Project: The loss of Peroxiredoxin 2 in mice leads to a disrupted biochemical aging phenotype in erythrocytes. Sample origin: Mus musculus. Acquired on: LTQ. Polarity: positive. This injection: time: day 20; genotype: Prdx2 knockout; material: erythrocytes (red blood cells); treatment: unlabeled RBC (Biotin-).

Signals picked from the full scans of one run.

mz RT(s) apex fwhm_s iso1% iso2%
278.4 78 5.0e4 2 - -
290.2 78 3.0e4 2 - -
556.1 78 2.6e4 2 35 13
191.1 78 1.3e4 9 - -
336.1 79 3.2e4 2 - -
259.0 79 2.6e4 2 - -
161.1 79 1.9e4 6 - -
242.2 79 1.4e4 16 - -
248.2 79 6.1e4 2 - -
424.1 79 4.0e4 2 25 18
146.2 79 3.4e4 4 - -
274.0 79 2.5e4 2 - -
162.0 79 1.9e4 4 - -
206.1 79 1.6e4 6 - -
258.3 79 1.6e4 2 - -
122.2 80 1.5e4 5 - -
385.1 80 1.9e4 3 15 -
262.1 80 1.9e4 2 - -
292.0 80 3.9e4 2 18 -
672.3 80 1.7e4 2 - -
270.2 80 1.7e4 4 - -
389.1 80 1.4e4 3 - -
635.2 80 1.3e4 3 - -
355.1 81 4.4e4 2 - -
666.1 81 2.4e4 2 17 -
703.9 81 1.9e4 2 - -
816.9 81 1.9e4 2 - -
365.6 81 1.4e4 3 - -
305.1 81 1.3e4 4 - -
398.2 81 1.1e4 2 - -
337.1 81 3.6e4 2 33 23
320.1 81 3.4e4 2 27 -
391.7 81 2.9e4 2 - -
311.1 81 2.5e4 2 28 -
579.8 81 2.4e4 2 - -
381.9 81 2.1e4 3 - -
326.2 81 1.9e4 2 - -
701.8 81 1.2e4 3 - -
710.7 81 1.2e4 2 - -
632.7 81 1.1e4 3 - -
